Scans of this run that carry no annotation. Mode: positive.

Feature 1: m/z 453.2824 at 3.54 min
```text
151.0404 6%
191.1017 7%
211.0665 5%
229.0740 6%
247.0868 8%
251.1225 7%
335.1912 6%
435.2719 10%
451.2654 53%
453.2823 100%
```

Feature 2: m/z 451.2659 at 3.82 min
```text
123.0820 11%
151.0746 12%
195.0676 15%
205.1354 12%
251.1248 15%
293.1766 15%
303.0884 16%
335.1844 19%
449.2506 59%
451.2656 100%
```

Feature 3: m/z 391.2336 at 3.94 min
```text
95.0481 61%
123.0792 100%
125.0977 86%
139.0752 60%
189.1109 84%
217.1459 100%
227.1275 90%
231.1237 87%
245.1389 82%
389.1971 73%
```

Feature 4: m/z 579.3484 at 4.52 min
```text
91.0544 18%
193.1228 17%
379.2061 19%
409.1958 16%
419.2346 20%
421.2526 18%
463.2661 20%
525.3038 17%
577.3325 62%
579.3501 100%
```

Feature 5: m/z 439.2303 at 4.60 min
```text
107.0866 12%
109.0663 13%
125.0975 21%
211.0941 12%
229.1449 18%
233.1420 11%
251.1282 11%
267.1236 11%
436.2755 19%
439.2290 100%
```

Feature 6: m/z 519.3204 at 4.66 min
```text
93.0684 49%
97.1021 70%
111.0846 38%
123.0788 39%
125.0966 39%
171.1008 46%
225.1104 64%
333.1722 53%
365.1900 40%
517.3101 100%
```

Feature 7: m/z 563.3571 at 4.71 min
```text
125.0960 17%
155.1034 13%
161.1331 14%
209.1154 15%
227.1230 15%
251.1221 12%
277.1730 13%
447.2733 22%
561.3373 54%
563.3541 100%
```

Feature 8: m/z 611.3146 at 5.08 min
```text
107.0858 50%
153.0954 46%
227.1320 57%
409.2276 61%
423.1984 100%
424.2039 57%
437.2155 58%
608.3600 50%
609.2894 54%
609.3513 76%
```

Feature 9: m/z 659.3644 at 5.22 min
```text
125.0941 20%
163.1147 17%
171.0991 13%
189.1124 29%
209.1139 14%
227.1272 100%
228.1312 23%
245.1336 18%
471.2578 18%
656.3857 14%
```

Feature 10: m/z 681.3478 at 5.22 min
```text
125.0965 12%
135.0784 14%
267.1175 19%
335.2206 17%
409.2179 12%
493.2383 19%
636.3566 11%
679.3272 12%
679.3707 13%
681.3482 100%
```

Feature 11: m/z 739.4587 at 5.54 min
```text
125.0962 15%
147.1194 14%
149.0976 15%
207.1359 22%
213.1096 17%
227.1296 23%
353.2273 25%
409.2490 14%
737.4307 42%
739.4595 100%
```

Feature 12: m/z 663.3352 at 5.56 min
```text
184.0732 21%
227.1297 20%
228.1287 10%
249.1092 32%
250.1097 11%
437.2135 26%
475.2295 30%
476.2322 11%
661.3433 12%
663.3336 100%
```

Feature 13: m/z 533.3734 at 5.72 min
```text
107.0851 14%
149.0986 11%
160.1183 10%
163.0675 10%
163.1107 14%
227.1265 18%
391.2087 10%
497.3338 11%
531.3695 27%
533.3790 100%
```

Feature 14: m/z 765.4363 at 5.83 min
```text
107.0871 11%
189.1151 10%
211.0936 9%
213.1244 10%
227.1260 18%
391.2360 9%
437.2129 16%
577.3329 20%
763.4233 28%
765.4368 100%
```

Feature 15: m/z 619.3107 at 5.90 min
```text
125.0958 13%
189.1114 22%
223.1338 12%
227.1249 25%
333.1640 13%
455.9854 17%
475.9883 18%
540.0067 29%
617.3559 25%
619.3083 100%
```

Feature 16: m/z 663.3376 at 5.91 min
```text
125.0959 23%
147.0774 18%
184.0753 42%
189.1122 16%
215.1439 15%
227.1279 20%
401.2150 15%
563.4002 18%
661.4196 21%
663.3312 100%
```

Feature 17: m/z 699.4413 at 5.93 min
```text
95.0830 5%
211.1387 5%
227.1317 10%
313.1905 5%
511.3407 4%
600.4615 5%
605.4279 13%
606.4285 6%
697.4224 8%
699.4436 100%
```

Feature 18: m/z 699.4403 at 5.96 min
```text
123.0844 8%
189.1147 8%
223.1347 8%
227.1275 9%
583.4360 8%
600.4658 8%
605.4247 22%
606.4224 13%
697.4294 20%
699.4422 100%
```

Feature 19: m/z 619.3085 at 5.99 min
```text
227.1275 19%
245.1388 18%
351.9576 10%
393.9645 11%
413.9787 12%
415.9619 12%
477.9888 11%
540.0005 25%
558.0172 13%
619.3091 100%
```

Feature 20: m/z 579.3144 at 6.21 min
```text
149.1312 16%
189.0647 10%
209.0799 28%
391.2091 17%
393.2245 28%
394.2335 12%
414.8719 12%
435.2021 22%
577.3284 36%
579.3120 100%
```

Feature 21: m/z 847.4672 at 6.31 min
```text
227.1304 10%
245.1381 16%
246.1425 8%
313.2731 5%
484.3744 10%
485.3796 5%
591.2246 17%
592.2336 6%
685.4018 5%
847.4656 100%
```

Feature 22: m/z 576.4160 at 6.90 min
```text
119.0821 3%
173.0996 2%
243.1216 2%
249.1137 2%
271.1619 2%
397.3451 4%
526.3278 3%
553.6564 2%
574.3598 2%
576.4163 100%
```

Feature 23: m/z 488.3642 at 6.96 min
```text
89.0607 16%
97.0701 14%
98.9844 13%
153.0909 14%
228.9873 15%
235.1364 21%
269.2205 17%
315.2133 14%
322.0990 13%
488.3631 100%
```

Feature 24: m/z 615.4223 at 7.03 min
```text
105.0689 8%
113.0622 9%
132.0908 9%
141.0921 11%
145.1037 12%
181.0838 10%
203.0548 11%
317.1750 10%
434.3667 9%
615.4232 100%
```

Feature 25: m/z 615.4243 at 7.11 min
```text
93.0684 8%
153.0928 5%
193.1724 5%
227.1363 8%
229.1199 7%
294.1446 5%
317.1718 5%
373.1704 6%
396.3645 5%
615.4224 100%
```

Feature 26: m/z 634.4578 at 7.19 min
```text
133.0842 5%
135.1221 3%
181.1223 3%
184.0753 5%
308.2442 3%
333.1664 4%
614.4149 3%
631.4191 7%
632.4240 7%
634.4561 100%
```

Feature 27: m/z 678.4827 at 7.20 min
```text
151.1093 15%
184.0738 29%
263.0544 12%
267.1167 13%
267.1507 23%
471.3375 14%
517.3511 14%
675.3777 12%
675.4666 17%
678.4864 100%
```

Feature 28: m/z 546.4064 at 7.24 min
```text
91.0526 2%
107.0809 2%
125.0974 2%
165.0928 3%
228.1352 2%
238.1104 2%
244.1221 2%
265.1320 2%
335.2641 3%
546.4060 100%
```

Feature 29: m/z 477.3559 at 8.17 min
```text
87.0540 8%
135.1205 8%
136.1200 8%
153.0546 8%
181.0844 7%
193.1174 8%
271.1036 8%
331.1952 7%
371.1587 8%
477.3533 100%
```

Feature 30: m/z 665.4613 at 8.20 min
```text
184.0735 7%
211.0945 12%
409.2217 20%
439.2071 6%
477.3545 13%
495.2658 22%
505.3523 6%
551.3286 15%
607.3928 8%
665.4619 100%
```

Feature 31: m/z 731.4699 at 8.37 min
```text
189.1250 6%
249.1090 24%
250.1142 7%
475.2303 18%
505.3537 5%
543.3659 20%
544.3668 7%
686.4349 5%
729.4616 5%
731.4700 100%
```

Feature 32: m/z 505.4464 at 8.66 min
```text
79.8921 70%
95.0480 84%
109.1037 70%
123.0810 86%
143.1135 76%
150.0776 76%
171.0135 78%
307.1162 70%
503.2853 74%
503.3644 100%
```

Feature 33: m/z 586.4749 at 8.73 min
```text
95.0850 27%
175.1447 23%
233.1176 25%
302.1426 23%
302.1877 23%
303.1499 20%
315.1525 21%
521.3912 25%
583.4621 26%
586.4726 100%
```

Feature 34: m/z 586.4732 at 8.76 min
```text
125.0615 10%
147.1159 7%
255.2310 7%
305.1739 18%
317.1686 20%
331.1924 12%
333.2005 8%
396.3722 8%
441.2936 7%
586.4728 100%
```

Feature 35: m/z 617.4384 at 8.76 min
```text
95.0846 4%
181.0835 4%
317.1699 4%
331.1519 16%
333.1660 39%
334.1731 7%
361.1940 5%
615.4207 20%
615.5795 8%
617.4372 100%
```

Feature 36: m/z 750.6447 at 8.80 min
```text
89.0593 4%
255.2314 72%
256.2351 11%
269.2454 32%
270.2494 5%
283.2626 100%
284.2670 29%
747.5262 7%
748.5227 5%
750.6458 12%
```

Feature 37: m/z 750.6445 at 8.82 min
```text
227.2006 23%
255.2323 65%
256.2342 10%
269.2471 26%
283.2637 100%
284.2679 26%
747.5361 10%
748.5135 10%
749.0151 9%
750.6470 8%
```

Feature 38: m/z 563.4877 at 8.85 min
```text
117.0899 10%
183.1315 5%
210.0869 6%
277.1396 7%
281.2992 6%
282.2788 12%
305.1512 7%
310.3086 15%
561.3249 8%
561.4116 100%
```

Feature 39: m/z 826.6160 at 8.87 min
```text
117.0920 100%
207.1417 71%
217.1274 72%
231.0626 74%
425.2717 68%
481.5186 75%
503.3041 75%
563.3703 77%
823.5484 75%
824.5367 92%
```

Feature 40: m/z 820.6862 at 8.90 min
```text
167.1057 7%
233.1118 7%
267.2306 23%
281.2475 100%
282.2480 23%
293.1788 7%
309.2822 20%
817.5712 12%
818.5655 12%
820.6793 7%
```

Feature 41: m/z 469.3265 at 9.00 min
```text
109.1012 15%
171.0062 22%
181.0855 14%
189.0158 59%
190.0199 13%
329.1702 91%
330.1758 22%
466.5293 11%
467.5305 26%
469.3249 100%
```

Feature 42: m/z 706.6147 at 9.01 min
```text
121.1001 5%
255.2303 48%
256.2345 7%
269.2461 19%
283.2620 100%
284.2657 24%
285.2699 5%
703.5002 7%
704.4695 6%
704.5095 8%
```

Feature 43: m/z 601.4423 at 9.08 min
```text
157.1016 4%
315.1549 5%
317.1718 88%
318.1744 23%
319.1870 20%
320.1906 4%
411.3600 100%
412.3651 31%
413.3658 7%
601.4406 22%
```

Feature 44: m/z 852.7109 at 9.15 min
```text
95.0461 9%
117.0925 10%
253.2141 16%
255.2329 64%
256.2362 24%
269.2468 55%
283.2632 100%
284.2648 26%
297.2761 10%
852.7153 31%
```

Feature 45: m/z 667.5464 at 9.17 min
```text
111.0791 2%
163.1132 2%
269.2498 2%
283.2652 3%
284.2672 4%
285.2673 3%
385.2349 3%
401.2247 2%
665.5298 3%
667.5475 100%
```

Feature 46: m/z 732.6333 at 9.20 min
```text
219.2106 7%
267.2302 10%
281.2477 100%
282.2500 23%
295.2675 10%
309.2794 6%
419.2370 6%
445.2624 7%
729.5324 14%
730.5322 11%
```

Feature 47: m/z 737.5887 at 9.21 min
```text
117.0911 5%
281.2476 6%
282.2503 8%
283.2574 5%
308.1460 6%
445.2994 8%
734.5242 7%
735.4532 7%
735.5609 12%
737.5898 100%
```

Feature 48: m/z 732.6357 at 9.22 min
```text
185.1565 11%
188.1540 11%
267.2350 13%
281.2491 100%
282.2517 33%
295.2649 18%
309.2783 12%
391.2452 16%
729.5325 13%
730.5331 19%
```

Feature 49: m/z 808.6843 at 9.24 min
```text
225.1839 5%
253.2153 8%
255.2325 32%
256.2348 9%
269.2481 34%
270.2519 6%
283.2639 100%
284.2666 20%
297.2772 9%
808.6841 15%
```

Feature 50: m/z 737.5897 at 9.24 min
```text
267.1616 13%
281.2479 14%
307.1915 12%
308.1471 15%
401.2308 16%
445.2990 13%
485.2924 19%
735.5182 18%
735.5668 18%
737.5900 100%
```

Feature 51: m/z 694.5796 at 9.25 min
```text
95.0831 16%
199.1682 29%
227.2007 100%
228.2040 45%
255.2321 18%
281.2464 17%
283.2621 16%
629.4495 14%
692.5245 20%
694.5709 54%
```

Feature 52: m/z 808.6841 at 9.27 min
```text
133.0885 3%
175.1307 3%
177.1085 4%
255.2321 51%
256.2365 10%
269.2455 27%
270.2494 6%
283.2629 100%
284.2669 26%
808.6913 12%
```

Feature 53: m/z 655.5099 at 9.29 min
```text
225.0742 9%
228.2038 7%
229.2093 6%
249.1057 6%
264.1201 8%
345.2012 6%
345.2394 11%
653.4831 6%
653.5356 6%
655.5107 100%
```

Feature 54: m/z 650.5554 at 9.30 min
```text
133.0887 5%
149.1374 5%
199.1710 7%
221.1194 5%
227.2002 100%
228.2046 18%
255.2292 9%
647.4546 17%
648.0958 11%
648.4529 19%
```

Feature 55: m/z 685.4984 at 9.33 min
```text
249.1177 12%
281.2461 32%
309.2769 16%
317.1721 12%
401.2284 100%
402.2329 14%
403.2418 16%
682.5616 18%
683.5241 12%
685.4982 61%
```

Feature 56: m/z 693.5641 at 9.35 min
```text
125.0947 3%
149.0986 3%
151.1139 5%
281.2445 4%
283.2538 3%
413.2657 6%
690.4838 4%
690.5300 5%
691.5167 10%
693.5645 100%
```

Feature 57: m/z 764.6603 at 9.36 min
```text
133.0852 6%
255.2314 46%
256.2356 7%
269.2469 36%
283.2629 100%
284.2663 21%
760.6022 7%
761.5979 26%
762.6010 7%
764.6567 13%
```

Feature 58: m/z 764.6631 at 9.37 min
```text
101.0746 4%
177.1146 3%
255.2324 35%
256.2358 10%
269.2492 27%
270.2521 4%
283.2647 100%
284.2675 21%
761.6015 4%
764.6630 9%
```

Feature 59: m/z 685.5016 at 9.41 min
```text
249.1076 10%
281.2471 31%
317.1736 8%
361.2358 8%
401.2317 100%
402.2343 37%
403.2388 12%
682.5631 15%
683.5506 22%
685.5002 63%
```

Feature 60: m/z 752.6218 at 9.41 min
```text
189.1153 8%
189.1471 9%
199.1691 19%
227.2018 100%
255.2318 14%
269.2452 12%
283.2658 10%
411.3583 9%
749.5565 22%
750.5493 13%
```

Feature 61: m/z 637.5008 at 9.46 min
```text
87.0469 8%
183.1107 6%
239.1592 8%
255.2236 7%
283.2602 7%
307.1965 6%
309.2873 7%
634.4645 10%
635.5134 16%
637.5023 100%
```

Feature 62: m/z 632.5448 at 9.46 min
```text
191.1760 9%
253.2169 22%
283.2624 23%
317.1725 100%
318.1756 52%
319.1831 18%
345.2006 7%
347.2156 13%
629.4764 19%
630.4771 28%
```

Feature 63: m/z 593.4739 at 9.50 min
```text
95.0868 2%
251.1272 1%
253.2176 2%
254.2172 3%
255.2224 2%
295.1938 2%
309.1643 2%
411.3633 3%
591.4570 2%
593.4739 100%
```

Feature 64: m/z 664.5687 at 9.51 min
```text
199.1713 7%
213.1839 4%
227.2005 100%
228.2042 22%
241.2154 24%
242.2201 6%
255.2297 10%
256.2386 5%
661.4951 6%
662.5139 4%
```

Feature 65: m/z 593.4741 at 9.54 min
```text
160.1307 5%
247.1619 5%
265.1058 7%
308.2931 7%
323.1573 6%
333.1702 5%
411.3577 8%
425.2131 8%
591.4627 8%
593.4730 100%
```

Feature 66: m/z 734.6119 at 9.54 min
```text
137.1346 6%
253.2160 100%
254.2187 9%
267.2311 46%
268.2334 11%
281.2461 7%
282.2455 6%
731.5312 13%
732.5442 6%
734.6104 7%
```

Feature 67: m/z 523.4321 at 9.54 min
```text
95.0887 12%
99.0459 7%
109.0994 7%
111.0803 6%
125.0238 8%
151.1161 8%
195.1141 6%
207.2215 7%
270.3191 6%
523.4313 100%
```

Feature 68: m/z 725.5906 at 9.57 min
```text
151.1124 7%
227.2015 8%
241.2153 11%
255.2309 13%
284.2648 9%
359.2281 8%
417.2274 10%
469.2941 7%
723.5712 10%
725.5894 100%
```

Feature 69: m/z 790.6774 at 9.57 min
```text
201.1649 5%
219.2126 7%
281.2483 100%
282.2496 30%
295.2666 10%
309.2771 9%
325.2719 7%
787.5699 15%
788.5854 5%
790.6738 10%
```

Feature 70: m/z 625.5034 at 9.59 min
```text
137.0980 6%
163.1135 5%
179.1084 7%
228.2112 7%
289.1550 5%
343.2193 5%
471.3864 14%
623.4739 10%
623.5322 6%
625.5034 100%
```

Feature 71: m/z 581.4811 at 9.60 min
```text
189.1725 5%
219.2107 5%
243.2378 5%
255.2310 6%
262.2598 6%
336.1922 5%
578.6708 6%
579.4967 45%
579.6607 9%
581.4787 100%
```

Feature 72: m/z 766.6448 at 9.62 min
```text
177.1128 2%
227.2022 21%
228.2066 6%
241.2171 6%
255.2339 100%
256.2371 18%
257.2420 4%
283.2638 6%
763.5845 3%
766.6446 7%
```

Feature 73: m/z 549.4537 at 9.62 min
```text
111.0833 5%
193.0148 11%
193.1237 5%
239.1063 5%
298.3434 6%
305.1395 8%
323.2640 4%
431.3287 5%
530.3731 5%
549.4505 100%
```

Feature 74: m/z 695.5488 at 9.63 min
```text
109.1025 19%
127.0774 14%
233.1764 13%
385.2070 13%
386.2467 13%
401.2272 17%
692.5466 13%
693.5283 33%
693.5660 32%
695.5458 100%
```

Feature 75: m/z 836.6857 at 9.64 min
```text
133.0873 3%
177.1135 4%
219.2117 9%
253.2184 17%
254.2221 4%
257.2495 3%
267.2326 10%
281.2491 100%
282.2516 21%
836.6840 19%
```

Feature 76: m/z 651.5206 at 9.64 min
```text
136.1203 2%
191.1001 2%
239.2002 2%
253.2166 2%
254.2228 2%
255.1226 2%
267.2329 2%
648.5127 4%
649.5153 3%
651.5208 100%
```

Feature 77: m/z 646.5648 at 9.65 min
```text
107.0863 6%
191.1817 9%
205.1962 5%
225.1854 9%
253.2174 100%
254.2224 12%
267.2334 67%
268.2365 10%
281.2500 18%
361.2381 10%
```

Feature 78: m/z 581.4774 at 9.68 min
```text
97.0607 6%
187.1070 6%
194.1233 6%
227.2017 9%
239.2656 6%
255.2348 7%
283.2627 6%
327.1951 7%
579.4910 10%
581.4755 100%
```

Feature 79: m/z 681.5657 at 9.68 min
```text
227.2020 6%
241.2162 4%
242.2196 2%
255.2333 27%
256.2379 8%
283.2663 2%
284.2672 4%
399.2174 3%
679.5438 3%
681.5650 100%
```

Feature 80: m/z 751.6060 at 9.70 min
```text
133.0859 7%
219.2109 10%
253.2191 13%
267.2322 18%
281.2485 88%
282.2519 30%
309.2790 9%
748.5750 6%
749.5798 10%
751.6068 100%
```

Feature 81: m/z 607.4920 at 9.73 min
```text
125.1000 1%
134.1082 1%
205.2046 1%
241.1108 1%
254.2169 1%
475.2860 1%
604.4064 1%
605.4040 1%
605.5142 8%
607.4918 100%
```

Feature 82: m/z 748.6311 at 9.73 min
```text
121.1011 3%
135.1185 4%
219.2112 7%
253.2165 12%
263.2375 3%
267.2317 9%
281.2485 100%
282.2513 28%
283.2545 4%
748.6282 8%
```

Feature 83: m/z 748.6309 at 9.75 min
```text
121.1017 5%
135.1167 5%
177.1111 3%
219.2114 7%
253.2169 18%
267.2329 12%
268.2371 3%
281.2481 100%
282.2514 22%
748.6280 12%
```

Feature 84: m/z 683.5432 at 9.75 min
```text
87.0439 4%
117.0913 9%
221.1524 4%
255.1562 5%
256.2377 5%
345.1998 4%
403.2472 6%
681.5211 6%
681.5735 9%
683.5441 100%
```

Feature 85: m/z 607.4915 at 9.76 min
```text
123.0392 3%
135.1225 3%
170.1335 3%
179.0851 3%
193.1143 3%
211.0940 3%
604.5179 3%
605.3876 3%
605.5123 17%
607.4919 100%
```

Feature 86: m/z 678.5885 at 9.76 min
```text
117.0891 14%
227.2004 39%
241.2147 10%
255.2314 100%
256.2397 13%
283.2669 9%
311.3001 9%
495.2649 11%
675.5125 21%
676.5258 14%
```

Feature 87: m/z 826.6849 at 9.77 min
```text
227.2015 12%
241.2176 7%
255.2323 100%
256.2352 23%
269.2482 43%
270.2509 11%
283.2628 16%
284.2651 9%
823.6405 6%
824.6777 12%
```

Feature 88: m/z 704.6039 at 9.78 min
```text
135.1162 4%
219.2131 4%
253.2173 12%
267.2310 16%
281.2475 100%
282.2503 22%
295.2640 9%
309.2790 27%
310.2828 6%
704.5996 7%
```

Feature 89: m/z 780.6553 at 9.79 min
```text
133.0844 11%
227.2012 14%
241.2168 15%
255.2316 100%
256.2340 22%
269.2471 76%
270.2525 13%
283.2641 64%
284.2671 18%
297.2779 11%
```

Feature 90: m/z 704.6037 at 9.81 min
```text
121.1019 5%
219.2118 5%
253.2176 14%
254.2215 4%
267.2315 13%
281.2478 100%
282.2515 18%
309.2779 4%
391.2443 3%
704.5974 5%
```

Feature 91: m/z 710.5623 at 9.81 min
```text
97.1016 1%
282.2481 2%
343.2279 2%
361.2380 1%
397.1940 1%
401.2287 6%
402.2372 1%
707.5798 12%
708.5849 9%
710.5635 100%
```

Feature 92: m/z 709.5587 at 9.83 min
```text
121.0998 1%
153.0926 1%
267.1631 1%
281.2485 3%
282.2509 2%
283.2537 1%
361.2367 2%
401.2290 4%
707.5795 11%
709.5590 100%
```

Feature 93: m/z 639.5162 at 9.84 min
```text
255.2349 3%
256.2344 3%
299.1585 5%
328.2001 5%
330.1910 3%
637.4335 4%
637.4716 7%
637.5364 100%
637.9749 5%
639.5164 65%
```

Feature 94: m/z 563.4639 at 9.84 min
```text
217.1068 2%
282.2781 4%
283.2264 2%
307.1514 2%
310.3093 3%
311.2364 2%
515.3203 3%
561.3227 3%
561.4297 2%
563.4644 100%
```

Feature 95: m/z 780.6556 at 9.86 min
```text
227.2003 19%
241.2158 8%
255.2318 100%
256.2344 16%
269.2477 43%
270.2521 12%
283.2636 52%
284.2659 14%
311.2959 7%
780.6492 9%
```

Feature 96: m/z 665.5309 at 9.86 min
```text
125.0964 1%
281.2466 2%
282.2500 3%
283.2523 2%
311.2943 2%
383.2226 2%
663.3433 1%
663.5058 3%
663.5541 7%
665.5331 100%
```

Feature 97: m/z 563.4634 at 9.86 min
```text
149.1351 7%
164.0812 6%
181.0891 8%
182.0874 9%
269.2402 6%
280.0881 5%
282.2824 9%
292.2979 5%
310.3049 9%
563.4662 100%
```

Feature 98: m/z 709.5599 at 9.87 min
```text
139.0780 8%
141.0901 8%
151.1136 9%
153.0917 13%
279.1578 9%
297.1703 11%
401.2315 39%
706.4876 9%
707.5803 100%
709.5616 72%
```

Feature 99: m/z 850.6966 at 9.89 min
```text
89.0599 6%
219.2120 8%
237.2206 4%
253.2140 12%
267.2318 17%
281.2481 100%
282.2511 15%
295.2629 9%
309.2787 7%
850.6934 20%
```

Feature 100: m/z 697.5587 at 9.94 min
```text
108.0932 5%
270.2544 7%
277.1412 5%
307.2570 8%
323.0006 5%
385.2020 5%
385.2349 8%
572.5917 5%
695.5378 7%
697.5593 100%
```

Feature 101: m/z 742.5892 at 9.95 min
```text
107.0790 6%
158.9639 6%
243.9514 5%
307.2616 10%
324.1510 5%
724.9985 5%
739.6039 14%
740.6099 7%
740.7078 5%
742.5865 100%
```

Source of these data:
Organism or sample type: Homo sapiens
Mass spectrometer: maXis
Study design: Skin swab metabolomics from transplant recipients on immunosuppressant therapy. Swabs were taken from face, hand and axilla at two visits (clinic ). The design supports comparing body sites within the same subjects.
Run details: extract: methanol 100%; material: hand skin swab; side: Right; time: lab visit; treatment: immunosuppressant therapy after organ transplant; method: reverse phase C18, ESI positive, maXis Impact HD; clinical group: transplant recipients, chronic illness
Study: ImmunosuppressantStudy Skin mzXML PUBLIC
